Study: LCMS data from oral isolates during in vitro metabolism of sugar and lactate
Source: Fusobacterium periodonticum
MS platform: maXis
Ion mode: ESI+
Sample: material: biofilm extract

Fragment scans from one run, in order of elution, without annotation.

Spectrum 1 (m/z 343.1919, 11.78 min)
107.9629: 10, 119.0143: 10, 131.0640: 9, 131.0845: 9, 137.1318: 11, 139.0777: 11, 162.1343: 9, 163.1419: 11, 165.0284: 9, 175.1475: 10, 179.1659: 9, 189.1307: 14, 207.0675: 9, 209.0742: 14, 231.1655: 11, 235.1709: 12, 241.0487: 11, 241.0735: 9, 263.1957: 12, 287.2321: 11, 305.2032: 11, 305.2507: 10, 306.2541: 10, 315.3941: 13, 325.2139: 11, 327.2088: 10, 341.2521: 9, 343.1936: 100

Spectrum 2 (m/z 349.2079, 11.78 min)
143.0869: 9, 149.1344: 10, 150.1058: 8, 187.1461: 9, 219.2144: 8, 232.9209: 7, 241.0086: 9, 248.9862: 6, 251.9058: 5, 305.2518: 7, 306.1566: 9, 306.2506: 7, 308.1587: 7, 309.2169: 28, 310.2272: 15, 311.1635: 9, 327.2237: 9, 328.2357: 8, 328.3907: 6, 344.9574: 5, 349.2118: 100

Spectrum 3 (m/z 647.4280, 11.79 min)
211.0558: 10, 264.2558: 8, 268.9057: 9, 269.2163: 11, 315.0796: 8, 327.2112: 12, 328.2249: 20, 329.0763: 8, 342.7358: 8, 343.0453: 12, 343.1935: 100, 344.1941: 29, 345.1921: 8, 361.2009: 29, 362.1590: 11, 362.2201: 15, 365.1420: 10, 376.3119: 10, 405.2392: 8, 422.1751: 13, 509.1861: 12, 557.1316: 11, 595.4285: 12, 610.2439: 10, 618.1949: 8, 621.2369: 10, 645.0073: 20, 645.4826: 8

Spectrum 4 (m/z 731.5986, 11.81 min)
111.1186: 10, 184.0732: 100, 185.0706: 19, 186.1917: 10, 195.2139: 13, 308.2879: 12, 310.3040: 12, 343.1894: 9, 348.1028: 12, 369.0772: 10, 389.9496: 10, 427.3104: 10, 429.8442: 14, 485.1890: 24, 486.1846: 10, 499.6877: 14, 529.7972: 12, 530.5212: 12, 584.7780: 11, 589.5582: 11, 589.6054: 12, 591.5706: 24, 619.8388: 12, 636.9958: 11, 656.3026: 10, 670.7953: 11, 713.0640: 11, 731.6005: 43

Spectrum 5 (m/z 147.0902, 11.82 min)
104.0026: 10, 105.9540: 9, 106.0032: 13, 120.0794: 26, 122.0954: 8, 122.9566: 12, 123.9635: 9, 128.9920: 13, 131.0549: 10, 131.9632: 7, 133.0652: 11, 133.9621: 9, 134.0961: 17, 135.1042: 100, 136.1106: 9, 142.0318: 13, 142.9702: 12

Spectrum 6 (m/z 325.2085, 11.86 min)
147.1096: 5, 164.1527: 8, 164.8777: 9, 177.0491: 6, 177.1153: 7, 206.9473: 12, 257.1129: 6, 267.2700: 4, 271.7100: 7, 282.2490: 8, 286.3025: 6, 287.1989: 5, 294.2196: 9, 300.1895: 7, 300.9037: 3, 304.2271: 10, 308.1134: 6, 309.2113: 6, 318.2104: 6, 323.2072: 8, 325.2097: 100

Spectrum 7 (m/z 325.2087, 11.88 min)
111.1143: 9, 133.0996: 6, 147.1190: 7, 150.9701: 8, 171.0313: 7, 175.0289: 8, 175.1447: 5, 177.0860: 6, 234.9358: 5, 246.2254: 5, 267.2791: 6, 269.0100: 8, 276.0672: 6, 282.9011: 4, 283.1756: 8, 285.1853: 7, 285.2794: 4, 286.3157: 14, 287.3167: 7, 289.9574: 4, 304.0289: 7, 306.1633: 8, 312.9986: 7, 317.2451: 4, 323.1783: 6, 323.2999: 7, 325.2107: 100

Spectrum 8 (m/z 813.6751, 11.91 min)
124.9988: 9, 146.9753: 5, 173.0177: 5, 184.0721: 100, 185.0786: 10, 197.0757: 4, 264.2685: 4, 265.2692: 5, 294.9468: 5, 436.3505: 4, 475.7484: 4, 533.9229: 4, 765.0442: 5, 766.9666: 4, 794.6827: 5, 811.6594: 6, 811.7079: 4, 813.6837: 39

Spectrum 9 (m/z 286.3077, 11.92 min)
92.0588: 3, 93.0718: 5, 107.0858: 5, 119.0817: 3, 135.1233: 6, 156.9609: 5, 162.0963: 4, 180.9177: 4, 191.1835: 2, 206.9215: 3, 210.1432: 5, 220.9298: 4, 231.1656: 6, 262.8117: 4, 268.2307: 5, 269.3041: 5, 270.2278: 4, 271.1460: 5, 272.1333: 3, 283.6986: 4, 286.3100: 100

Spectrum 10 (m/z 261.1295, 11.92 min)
133.1043: 8, 138.1405: 7, 172.9473: 6, 217.2036: 5, 219.1201: 8, 232.0773: 8, 238.0639: 11, 245.1229: 7, 247.1212: 8, 259.1176: 8, 259.2426: 8, 259.2810: 7, 261.1304: 100

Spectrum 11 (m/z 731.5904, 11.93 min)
98.9784: 10, 146.9792: 12, 184.0726: 100, 205.1845: 9, 226.9547: 15, 246.8647: 9, 309.2987: 11, 324.8910: 12, 360.9518: 11, 376.3241: 38, 377.3259: 11, 412.8547: 11, 430.9219: 9, 450.3174: 10, 565.8324: 11, 589.5552: 42, 590.5686: 22, 591.5688: 9, 592.5721: 13, 594.8022: 10, 597.2754: 11, 606.2731: 12, 651.9202: 10, 661.5090: 11, 688.7801: 10, 716.7411: 11, 729.0805: 13, 729.5427: 16

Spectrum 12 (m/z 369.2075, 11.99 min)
110.9780: 10, 119.0837: 19, 133.1019: 10, 141.0183: 10, 150.0447: 13, 154.9402: 12, 163.0655: 12, 163.1469: 11, 181.0541: 8, 195.0553: 19, 205.1872: 13, 211.0643: 12, 230.0713: 11, 232.0710: 11, 239.0935: 10, 259.0949: 11, 269.1006: 11, 279.1278: 11, 285.9824: 10, 291.1142: 9, 309.2220: 38, 327.2290: 9, 328.2318: 10, 331.2639: 9, 341.0244: 10, 341.2045: 11, 343.7373: 12, 369.2106: 100

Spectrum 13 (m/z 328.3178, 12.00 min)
93.0736: 53, 105.0730: 49, 119.0881: 51, 133.0974: 50, 135.1206: 45, 137.1364: 51, 145.1223: 43, 158.1048: 44, 161.1355: 82, 171.1198: 45, 172.9497: 50, 175.1507: 50, 189.1688: 47, 203.1821: 56, 209.1531: 44, 221.1485: 59, 243.1791: 44, 249.1843: 75, 253.0947: 56, 261.1846: 100, 271.2080: 46, 281.0630: 48, 285.2827: 68, 289.2191: 84, 310.3143: 45, 313.2574: 79, 326.3955: 60, 328.3212: 76

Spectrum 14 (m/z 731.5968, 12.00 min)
113.1310: 13, 124.9992: 33, 135.0029: 13, 184.0717: 100, 185.0760: 18, 186.0802: 11, 208.0336: 13, 313.2697: 11, 321.2669: 12, 374.0565: 16, 375.2220: 12, 376.2321: 29, 376.3154: 12, 419.3172: 15, 425.8344: 12, 426.3273: 11, 481.9063: 14, 488.7460: 12, 515.8539: 11, 549.5144: 16, 589.5514: 34, 590.5637: 13, 591.5693: 18, 592.5698: 19, 597.8635: 12, 635.0779: 13, 640.4105: 16, 731.6003: 37

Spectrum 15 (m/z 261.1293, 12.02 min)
115.9683: 8, 196.1270: 10, 221.1516: 5, 222.1837: 8, 234.0886: 6, 239.0967: 9, 248.1264: 6, 259.2820: 15, 261.1311: 100

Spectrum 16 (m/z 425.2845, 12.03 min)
118.9180: 14, 184.0740: 8, 218.9610: 7, 233.0970: 18, 234.0368: 11, 240.0979: 7, 264.2654: 11, 273.0072: 11, 282.2555: 9, 288.9282: 14, 295.1976: 11, 299.2005: 9, 318.8673: 11, 319.1943: 8, 331.2206: 9, 337.2130: 8, 361.1332: 7, 367.3052: 9, 369.2049: 13, 383.1607: 9, 384.2522: 9, 385.2700: 14, 386.2796: 12, 394.7834: 13, 408.4183: 8, 422.3222: 9, 423.7672: 8, 425.2863: 100

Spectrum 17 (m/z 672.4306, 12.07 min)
156.0124: 15, 169.0151: 14, 222.0939: 15, 275.1622: 14, 279.2877: 18, 307.1778: 12, 315.0091: 15, 315.0515: 13, 332.9616: 14, 365.2790: 12, 376.7097: 14, 428.3396: 15, 457.1553: 14, 459.0082: 12, 494.3458: 18, 522.5751: 13, 533.4913: 14, 534.8851: 15, 535.5091: 13, 538.7770: 12, 596.9496: 16, 603.3512: 12, 610.8932: 12, 636.7548: 13, 664.9630: 13, 669.0647: 19, 669.9659: 14, 672.4370: 100

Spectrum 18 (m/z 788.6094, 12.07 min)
104.1061: 10, 109.0970: 9, 124.9977: 11, 167.9224: 9, 184.0735: 100, 185.0746: 12, 270.9789: 11, 288.9250: 9, 337.0962: 10, 365.1497: 8, 398.2068: 9, 417.0060: 10, 446.8188: 13, 463.2135: 8, 479.1539: 9, 557.3760: 9, 566.8839: 10, 589.1031: 8, 606.5823: 8, 608.6379: 8, 624.5749: 8, 720.9779: 8, 743.7434: 9, 768.6616: 8, 769.6343: 9, 784.5726: 9, 786.5191: 9, 788.6076: 40

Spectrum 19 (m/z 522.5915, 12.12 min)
166.0577: 4, 184.8822: 4, 254.1883: 5, 260.9242: 3, 270.3159: 4, 271.3151: 5, 330.9163: 4, 336.1830: 4, 348.9757: 3, 370.1522: 3, 434.0962: 4, 434.4860: 3, 437.8278: 4, 441.0778: 4, 462.3568: 5, 482.1992: 5, 483.9007: 4, 486.7769: 5, 496.2943: 4, 506.3023: 3, 507.3148: 4, 519.2452: 4, 519.4539: 4, 520.3160: 3, 520.3615: 4, 520.5294: 4, 520.5884: 4, 522.5946: 100

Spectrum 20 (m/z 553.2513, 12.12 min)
135.0052: 13, 135.0769: 11, 193.2224: 6, 221.1604: 20, 223.1449: 9, 240.2737: 8, 270.8771: 15, 272.2907: 5, 347.2194: 17, 362.9697: 12, 394.8853: 10, 420.2008: 15, 463.2088: 7, 467.9325: 13, 482.8593: 10, 483.8745: 7, 488.3238: 10, 488.7505: 14, 496.3076: 9, 511.4473: 8, 514.3815: 9, 533.8726: 14, 534.1669: 6, 550.2098: 10, 550.6232: 21, 551.1813: 10, 551.3729: 10, 553.2563: 100

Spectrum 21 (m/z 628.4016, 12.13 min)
158.0423: 9, 184.8903: 9, 213.2210: 8, 242.8472: 6, 250.9211: 9, 257.1924: 9, 297.9005: 8, 313.1113: 8, 341.1825: 8, 390.9089: 9, 403.3022: 8, 409.2350: 11, 417.0260: 10, 417.2739: 7, 544.5200: 10, 554.8552: 9, 561.7632: 9, 562.3200: 8, 577.0740: 10, 582.8013: 8, 610.4402: 15, 610.9320: 12, 622.0453: 8, 625.0320: 7, 625.3754: 7, 625.4700: 7, 626.1272: 7, 628.4078: 100

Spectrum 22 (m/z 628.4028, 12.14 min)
114.1048: 6, 173.0702: 6, 200.9474: 6, 218.1225: 7, 226.9610: 6, 260.9340: 10, 298.8839: 8, 310.9283: 7, 325.1887: 7, 340.2899: 8, 341.2525: 7, 357.1391: 8, 383.6712: 9, 468.2987: 10, 473.0005: 7, 479.4849: 7, 486.1801: 9, 513.3756: 9, 544.7710: 9, 566.8126: 6, 584.5276: 6, 589.9484: 7, 618.4174: 6, 620.8003: 12, 625.9432: 8, 626.4276: 7, 626.5408: 7, 628.4042: 100

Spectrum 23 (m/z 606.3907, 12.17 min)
158.9620: 8, 187.0236: 9, 221.1369: 9, 222.8984: 9, 264.2656: 7, 291.2266: 6, 292.1511: 6, 321.2281: 6, 332.8201: 7, 366.7678: 8, 397.2344: 6, 434.8516: 8, 449.8361: 8, 452.9354: 6, 477.3391: 6, 523.6085: 7, 531.4294: 10, 533.8684: 7, 537.9043: 8, 541.7978: 7, 558.8430: 6, 586.4542: 8, 586.9893: 7, 592.7073: 7, 595.3947: 9, 603.4122: 16, 604.4506: 7, 606.3928: 100

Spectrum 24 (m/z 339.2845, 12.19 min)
130.0632: 10, 148.9037: 8, 150.1253: 10, 171.0653: 12, 176.9378: 10, 177.1603: 11, 187.1325: 11, 213.9483: 5, 215.9558: 8, 223.9217: 8, 226.2147: 4, 240.1967: 9, 259.1465: 6, 265.1377: 9, 268.0710: 8, 268.2632: 9, 270.9789: 10, 273.9782: 7, 304.3797: 8, 310.1463: 8, 315.2351: 8, 324.0951: 8, 337.0852: 10, 337.2679: 7, 339.2870: 100

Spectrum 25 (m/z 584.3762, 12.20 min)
210.1461: 9, 231.0956: 6, 266.2818: 6, 269.8563: 9, 294.9369: 9, 313.2137: 10, 330.2363: 8, 342.9385: 6, 351.1916: 9, 362.9240: 6, 417.3104: 10, 462.3406: 7, 473.3427: 7, 480.1782: 9, 483.2315: 7, 498.8651: 11, 521.2958: 10, 535.3317: 8, 536.7970: 8, 537.1752: 7, 541.8718: 6, 554.4619: 7, 562.3770: 8, 566.9075: 9, 579.9130: 7, 581.6780: 8, 582.3483: 14, 584.3842: 100

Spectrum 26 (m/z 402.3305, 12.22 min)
118.0631: 7, 130.0663: 29, 131.0708: 9, 146.0301: 7, 184.0715: 17, 199.0730: 7, 222.9816: 8, 239.1060: 9, 240.2675: 100, 241.2719: 20, 248.1077: 8, 264.2614: 13, 266.2557: 7, 283.2732: 54, 284.2735: 14, 285.0948: 8, 285.2770: 8, 328.9716: 9, 337.8566: 9, 340.3009: 22, 341.2961: 20, 343.2260: 8, 348.9797: 8, 373.9413: 8, 380.0002: 9, 381.2621: 7, 382.4015: 7, 402.3292: 11

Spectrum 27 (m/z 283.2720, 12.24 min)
133.1043: 7, 151.8935: 5, 189.0185: 6, 212.2024: 5, 220.8795: 5, 224.1540: 5, 240.2679: 100, 241.2735: 29, 241.9828: 5, 242.2585: 5, 242.2802: 6, 283.2722: 27

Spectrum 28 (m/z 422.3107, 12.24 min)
106.0606: 5, 130.0646: 17, 133.0974: 5, 147.1174: 12, 147.1433: 6, 210.9315: 5, 228.0083: 6, 228.1165: 7, 313.2180: 7, 341.3025: 6, 362.2751: 7, 363.2921: 5, 363.8920: 7, 364.0287: 5, 365.1510: 13, 366.1582: 6, 368.1564: 7, 374.9349: 5, 376.6546: 5, 378.7714: 7, 380.9824: 8, 382.1020: 6, 385.6621: 7, 387.2858: 5, 388.1597: 6, 411.9839: 5, 419.0528: 6, 422.3124: 100

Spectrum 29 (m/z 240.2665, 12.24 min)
125.0956: 6, 130.0612: 7, 138.9604: 9, 152.1070: 5, 156.9585: 9, 159.0624: 9, 159.0950: 6, 163.1521: 10, 166.1297: 12, 181.1587: 11, 197.1186: 9, 211.0209: 8, 222.1769: 6, 225.1384: 7, 240.2659: 100

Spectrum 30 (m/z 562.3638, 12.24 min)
135.0053: 14, 147.1192: 16, 184.0768: 17, 184.8878: 18, 200.9475: 21, 239.9963: 16, 256.2562: 16, 257.2661: 10, 341.2269: 14, 417.0226: 19, 422.3143: 10, 423.2964: 11, 424.3822: 15, 429.0236: 12, 457.3724: 12, 491.7164: 10, 495.2267: 12, 495.7982: 14, 517.3201: 9, 522.1112: 9, 534.6366: 24, 544.3300: 10, 559.3605: 9, 559.4156: 22, 559.4786: 17, 560.3622: 28, 560.4269: 30, 562.3683: 100
